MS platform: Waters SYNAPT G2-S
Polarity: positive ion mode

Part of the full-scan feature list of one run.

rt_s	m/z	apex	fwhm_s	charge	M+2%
18	165.912	1.9e2	20	-	-
26	237.934	6.5e2	23	-	-
26	339.832	2.5e2	16	-	-
31	182.933	3.0e2	20	-	-
31	309.853	1.6e2	23	-	-
34	160.963	1.8e2	23	-	-
55	135.030	2.0e3	15	-	-
55	169.036	1.3e3	15	-	-
55	195.003	1.0e3	42	-	-
55	191.049	8.7e2	15	-	-
55	211.068	8.7e2	15	-	-
55	131.052	7.9e2	25	-	-
59	131.930	2.0e3	15	-	-
59	223.034	1.7e3	15	-	-
59	133.928	1.3e3	15	-	-
59	163.969	8.4e2	20	-	-
59	290.081	7.7e2	15	-	-
59	538.122	6.9e2	32	-	-
63	161.961	2.2e3	12	-	-
63	295.065	2.1e3	17	-	-
63	115.956	1.9e3	12	-	-
63	256.998	1.9e3	20	-	-
63	174.992	1.9e3	17	-	-
63	154.025	1.7e3	17	-	-
63	275.567	1.7e3	25	-	-
63	190.988	1.6e3	20	-	-
63	215.971	1.4e3	24	-	-
63	100.991	1.3e3	12	-	-
63	666.064	1.1e3	28	-	-
63	196.944	1.0e3	24	-	-
63	197.006	9.1e2	28	-	-
63	167.997	8.9e2	15	-	-
63	226.942	8.4e2	15	-	-
63	201.007	8.4e2	12	-	-
63	243.043	7.5e2	15	-	-
63	113.940	7.4e2	72	-	-
63	210.962	6.9e2	20	-	-
63	311.040	6.4e2	28	-	-
63	412.015	5.6e2	28	-	-
63	353.013	5.0e2	15	-	-
63	615.160	4.4e2	32	-	-
63	179.942	3.9e2	32	-	-
63	173.960	3.8e2	28	-	-
63	220.968	3.7e2	48	-	-
63	427.102	3.7e2	24	-	-
63	615.147	3.6e2	15	-	-
63	139.955	3.4e2	28	-	-
66	298.570	1.6e3	20	-	-
66	358.011	1.4e3	17	-	-
66	137.061	1.2e3	15	-	-
66	300.005	1.1e3	17	-	-
66	184.978	1.1e3	24	-	-
66	344.030	1.1e3	15	-	-
66	126.948	9.1e2	20	-	-
66	138.972	9.0e2	32	-	-
66	423.000	8.6e2	17	-	-
66	204.063	7.8e2	17	-	-
66	135.003	7.8e2	20	-	-
66	193.931	7.7e2	28	-	-
66	269.567	7.0e2	20	-	-
66	409.084	6.8e2	24	-	-
66	226.046	6.0e2	20	-	-
66	231.043	5.9e2	20	-	-
66	666.076	3.6e2	32	-	-
71	289.040	2.2e3	17	-	-
71	239.981	2.0e3	17	-	-
71	298.996	1.6e3	20	-	-
71	240.109	1.5e3	15	-	-
71	298.567	1.4e3	28	-	-
71	207.981	1.1e3	20	-	-
71	167.974	8.9e2	32	-	-
71	237.967	8.7e2	17	-	-
71	133.050	7.7e2	21	-	-
71	238.093	7.0e2	28	-	-
71	538.126	6.9e2	45	-	-
71	196.987	5.8e2	24	-	-
71	123.267	5.1e2	33	-	-
71	193.977	3.7e2	28	-	-
75	402.033	1.2e3	21	-	-
75	124.040	9.5e2	17	-	-
75	343.043	3.8e2	20	-	-
79	156.981	2.2e3	17	-	-
79	132.102	2.0e3	17	-	-
79	301.142	7.9e2	17	-	-
83	203.023	2.0e3	12	-	-
83	149.020	1.9e3	17	-	-
83	113.977	1.7e3	17	-	-
83	203.972	1.4e3	20	-	-
83	124.992	1.3e3	17	-	-
83	143.002	1.3e3	28	-	-
83	131.951	1.1e3	20	-	-
83	189.007	1.1e3	33	-	-
83	143.950	9.5e2	20	-	-
83	211.943	6.4e2	35	-	-
83	155.973	6.0e2	40	-	-
83	116.974	4.1e2	37	-	-
83	229.987	3.9e2	17	-	-
83	145.967	2.5e2	28	-	-
88	209.928	2.0e3	57	-	-
88	154.966	1.2e3	28	-	-
88	253.954	1.1e3	20	-	-
88	235.943	6.3e2	23	-	-
88	173.962	5.6e2	37	-	-
88	247.011	4.4e2	48	-	-
91	208.976	2.4e3	17	-	-
91	120.020	2.3e3	17	-	-
91	353.040	2.1e3	17	-	-
91	411.082	2.0e3	17	-	-
91	686.065	1.9e3	12	-	-
91	311.031	1.9e3	12	-	-
91	284.099	1.8e3	17	-	-
91	368.004	1.7e3	12	-	-
91	306.081	1.6e3	17	-	-
91	267.989	1.6e3	12	-	-
91	400.031	1.3e3	20	-	-
91	275.993	9.3e2	33	-	-
91	231.991	8.3e2	20	-	-
91	190.966	7.9e2	20	-	-
91	260.990	5.3e2	17	-	-
91	133.913	3.4e2	37	-	-
91	137.351	2.5e2	20	-	-
95	122.024	7.2e2	25	-	-
95	270.909	4.4e2	25	-	-
95	274.922	3.9e2	23	-	-
95	185.928	3.0e2	40	-	-
99	169.932	5.0e2	32	-	-
99	138.964	4.2e2	28	-	-
99	215.974	4.0e2	28	-	-
99	201.886	3.6e2	28	-	-
99	218.868	2.7e2	28	-	-
99	168.926	2.7e2	28	-	-
99	275.888	2.7e2	37	-	-
103	207.948	5.4e2	13	-	-
103	173.931	4.2e2	45	-	-
103	185.886	3.5e2	24	-	-
108	143.073	2.4e3	25	-	-
108	132.081	2.3e3	32	-	-
108	194.118	2.1e3	17	-	-
108	142.065	1.8e3	52	-	-
108	205.097	1.5e3	40	-	-
108	115.054	1.3e3	52	-	-
108	150.914	9.6e2	215	-	-
108	117.070	5.5e2	40	-	-
108	247.892	3.4e2	32	-	-
111	136.014	2.1e3	13	-	-
111	227.079	1.2e3	28	-	-
111	279.865	4.1e2	25	-	-
116	186.106	2.3e3	15	-	-
116	262.133	2.1e3	29	-	-
116	117.057	1.7e3	40	-	-
116	275.074	7.5e2	20	-	-
119	184.097	2.4e3	24	-	-
119	202.107	2.1e3	16	-	-
119	113.986	1.8e3	25	-	-
119	231.085	1.5e3	12	-	-
119	414.269	7.3e2	62	-	-
119	136.076	6.6e2	40	-	-
119	197.914	3.6e2	48	-	-
123	193.930	1.5e3	29	-	-
123	421.218	1.4e3	24	-	-
123	407.226	1.2e3	20	-	-
123	195.122	5.4e2	24	-	-
123	213.122	4.6e2	20	-	-
128	157.084	2.2e3	17	-	-
128	187.094	2.0e3	16	-	-
128	360.201	1.7e3	25	-	-
128	130.065	1.4e3	50	-	-
128	259.115	8.6e2	37	-	-
128	211.095	7.5e2	29	-	-
128	419.201	6.2e2	20	-	-
128	361.199	5.7e2	36	-	-
128	102.092	5.6e2	17	-	-
128	141.071	4.0e2	89	-	-
131	225.110	1.2e3	20	-	-
131	514.287	1.1e3	17	-	-
131	114.092	1.1e3	17	-	-
131	183.099	8.0e2	20	-	-
131	123.117	7.7e2	37	-	-
131	223.488	7.5e2	17	-	-
131	212.089	7.4e2	29	-	-
131	215.139	5.0e2	34	-	-
136	221.138	1.7e3	33	-	-
136	239.149	8.9e2	32	-	-
136	345.205	4.6e2	37	-	-
140	182.079	1.2e3	17	-	-
140	303.140	7.0e2	37	-	-
145	213.110	1.8e3	20	-	-
145	350.207	1.6e3	24	-	-
145	223.094	1.1e3	24	-	-
145	497.257	8.7e2	17	-	-
145	156.042	7.5e2	122	-	-
145	199.180	5.9e2	175	-	-
148	171.099	1.5e3	15	-	-
148	234.149	1.2e3	48	-	-
148	309.192	8.3e2	24	-	-
148	114.966	7.1e2	54	-	-
148	197.909	4.3e2	29	-	-
152	302.196	2.4e3	17	-	-
152	251.128	1.0e3	25	-	-
152	391.196	8.2e2	17	-	-
